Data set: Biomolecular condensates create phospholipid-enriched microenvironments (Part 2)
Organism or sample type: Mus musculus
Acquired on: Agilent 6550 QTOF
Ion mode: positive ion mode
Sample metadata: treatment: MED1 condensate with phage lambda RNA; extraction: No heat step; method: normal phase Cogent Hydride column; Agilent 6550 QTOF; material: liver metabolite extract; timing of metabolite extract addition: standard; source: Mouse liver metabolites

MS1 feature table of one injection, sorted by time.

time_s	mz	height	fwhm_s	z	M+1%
69	390.3	1.3e4	41	-	-
69	272.3	1.2e4	41	-	-
69	283.2	1.1e4	40	-	-
70	385.3	3.2e4	14	-	-
70	197.1	3.1e4	42	-	-
70	216.2	2.9e4	27	-	-
70	351.2	2.6e4	43	-	-
70	325.2	2.3e4	42	-	-
70	281.2	2.3e4	29	-	-
70	279.2	2.1e4	13	-	-
70	270.2	2.0e4	42	-	-
70	801.5	1.8e4	7	-	-
70	258.2	1.8e4	40	-	-
70	141.1	1.8e4	32	-	-
70	836.5	1.6e4	6	-	-
70	125.1	1.5e4	41	-	-
70	320.2	1.5e4	40	-	-
70	218.1	1.5e4	44	-	-
70	253.1	1.4e4	45	-	-
70	819.5	1.4e4	4	-	-
70	838.6	1.4e4	5	-	-
70	389.3	1.3e4	38	-	-
70	821.5	1.1e4	4	-	-
70	235.2	1.1e4	28	-	-
70	373.3	1.1e4	12	-	-
70	306.2	9.1e3	23	-	-
71	356.3	3.5e4	43	-	-
71	318.2	3.4e4	40	-	-
71	258.2	3.2e4	42	-	-
71	273.2	3.1e4	41	-	-
71	274.2	2.9e4	42	-	-
71	202.1	2.4e4	10	-	-
71	199.1	2.3e4	42	-	-
71	304.2	2.2e4	35	-	-
71	357.3	2.0e4	43	-	-
71	309.2	2.0e4	42	-	-
71	155.1	1.9e4	7	-	-
71	312.3	1.8e4	41	-	-
71	356.3	1.8e4	43	-	-
71	267.2	1.7e4	43	-	-
71	171.1	1.5e4	42	-	-
71	348.2	1.5e4	17	-	-
71	803.5	1.5e4	12	-	-
71	456.4	1.4e4	44	-	-
71	115.1	1.2e4	42	-	-
71	451.4	1.1e4	35	-	-
71	292.2	1.1e4	22	-	-
71	153.1	1.1e4	7	-	-
71	470.4	1.0e4	18	-	-
71	157.1	9.9e3	11	-	-
71	523.5	9.7e3	27	-	-
71	101.1	9.6e3	14	-	-
72	272.2	3.3e4	42	-	-
72	370.3	3.3e4	43	-	-
72	225.2	3.2e4	10	-	-
72	267.2	3.2e4	42	-	-
72	97.1	2.9e4	43	-	-
72	169.1	2.8e4	42	-	-
72	792.4	2.6e4	7	1	44
72	413.4	2.1e4	16	-	-
72	111.1	1.6e4	41	-	-
72	133.1	1.5e4	40	-	-
72	165.1	1.2e4	43	-	-
72	469.4	1.1e4	8	-	-
72	380.3	1.0e4	17	-	-
72	207.2	9.7e3	13	-	-
72	113.1	9.5e3	5	-	-
72	335.3	8.9e3	8	-	-
73	845.3	3.3e4	7	1	46
73	353.3	3.3e4	15	-	-
73	253.2	3.2e4	43	-	-
73	239.2	3.1e4	44	-	-
73	111.0	3.1e4	42	-	-
73	999.6	2.9e4	6	1	61
73	400.3	2.9e4	44	-	-
73	397.4	2.9e4	43	1	32
73	345.1	2.8e4	13	-	-
73	211.2	2.7e4	43	-	-
73	232.2	2.7e4	42	-	-
73	750.3	2.7e4	7	1	36
73	267.2	2.6e4	44	-	-
73	340.3	2.2e4	30	-	-
73	412.4	2.0e4	43	-	-
73	354.2	1.9e4	42	-	-
73	395.4	1.9e4	19	-	-
73	193.1	1.7e4	42	-	-
73	453.4	1.6e4	42	-	-
73	326.3	1.6e4	43	-	-
73	323.3	1.6e4	26	-	-
73	467.4	1.6e4	16	-	-
73	440.4	1.6e4	28	-	-
73	458.4	1.5e4	43	-	-
73	290.2	1.5e4	40	-	-
73	277.2	1.3e4	38	-	-
73	290.2	1.2e4	40	-	-
73	333.2	1.2e4	37	-	-
73	163.1	1.1e4	36	-	-
73	177.1	1.1e4	40	-	-
73	455.4	1.1e4	42	-	-
73	155.1	1.0e4	41	-	-
73	496.5	1.0e4	16	-	-
73	93.1	9.3e3	10	-	-
73	412.4	9.3e3	13	-	-
73	193.2	9.0e3	7	-	-
74	253.2	3.4e4	43	-	-
74	167.1	3.3e4	3	-	-
74	227.1	2.6e4	42	-	-
74	242.2	2.3e4	14	-	-
74	260.2	1.8e4	41	-	-
74	481.5	1.4e4	6	-	-
74	383.0	1.3e4	13	-	-
74	522.3	1.2e4	5	-	-
74	135.1	1.0e4	6	-	-
76	914.4	3.1e4	4	-	-
76	714.6	3.0e4	5	1	51
76	901.3	2.9e4	6	-	-
76	686.6	2.8e4	8	1	49
76	700.6	1.8e4	8	-	-
76	711.3	1.7e4	7	-	-
76	739.4	1.6e4	4	-	-
76	853.4	1.5e4	4	-	-
76	746.6	1.5e4	8	-	-
76	773.6	1.5e4	5	-	-
76	672.5	1.2e4	7	-	-
76	916.4	1.0e4	8	-	-
77	658.5	2.1e4	8	1	48
77	1191.5	7.6e3	4	-	-
77	660.5	7.6e3	4	-	-
78	1342.9	3.5e4	5	1	97
78	31.6	2.8e4	4	-	-
78	31.5	2.6e4	4	-	-
78	634.5	1.5e4	7	1	45
78	607.4	1.4e4	5	-	-
79	586.4	1.9e4	6	-	-
79	636.6	1.3e4	7	-	-
79	679.4	8.9e3	4	-	-
80	710.2	2.9e4	5	-	-
80	610.5	1.7e4	8	-	-
80	569.4	1.6e4	5	-	-
81	923.3	2.8e4	9	1	65
81	930.4	2.8e4	9	1	60
81	1152.4	1.9e4	9	1	64
81	695.4	1.4e4	5	-	-
81	430.4	1.4e4	5	-	-
81	363.3	1.3e4	5	-	-
81	583.4	1.2e4	4	-	-
81	744.6	1.2e4	7	-	-
81	583.4	1.1e4	4	-	-
82	251.0	3.6e4	4	-	-
82	91.1	3.3e4	10	-	-
82	381.3	3.2e4	6	1	33
82	483.3	3.0e4	4	-	-
82	325.3	2.6e4	4	-	-
82	367.3	2.6e4	5	-	-
82	369.3	2.4e4	4	-	-
82	439.4	2.3e4	6	-	-
82	409.4	1.9e4	5	-	-
82	309.3	1.8e4	5	-	-
82	427.4	1.7e4	7	-	-
82	429.4	1.5e4	6	-	-
82	472.3	1.5e4	5	-	-
82	358.3	1.5e4	6	-	-
82	413.4	1.3e4	6	-	-
82	351.3	1.3e4	5	-	-
82	412.3	1.3e4	5	-	-
82	442.4	1.2e4	5	-	-
82	465.4	1.2e4	6	-	-
82	321.3	1.2e4	5	-	-
82	381.4	1.2e4	5	-	-
82	483.3	1.1e4	7	-	-
82	335.3	1.1e4	15	-	-
82	467.4	9.6e3	4	-	-
83	314.3	3.4e4	5	-	-
83	279.2	3.1e4	4	-	-
83	322.3	2.7e4	14	-	-
83	337.3	2.7e4	11	-	-
83	329.1	2.3e4	6	-	-
83	309.2	2.2e4	4	-	-
83	221.1	2.0e4	4	-	-
83	323.3	1.9e4	4	-	-
83	351.2	1.9e4	4	-	-
83	339.2	1.8e4	3	-	-
83	385.3	1.5e4	5	-	-
83	384.3	1.5e4	5	-	-
83	365.3	1.5e4	5	-	-
83	479.3	1.4e4	4	-	-
83	342.2	1.3e4	6	-	-
83	428.4	1.2e4	5	-	-
83	481.4	1.2e4	4	-	-
83	481.3	1.2e4	4	-	-
83	728.6	1.1e4	6	-	-
83	349.3	9.9e3	5	-	-
83	277.2	8.8e3	4	-	-
84	684.6	1.8e4	4	-	-
85	403.3	3.6e4	5	-	-
85	427.3	2.0e4	8	-	-
86	398.3	3.6e4	7	-	-
86	422.3	2.0e4	6	-	-
87	425.3	2.9e4	7	-	-
87	1000.8	2.3e4	11	1	77
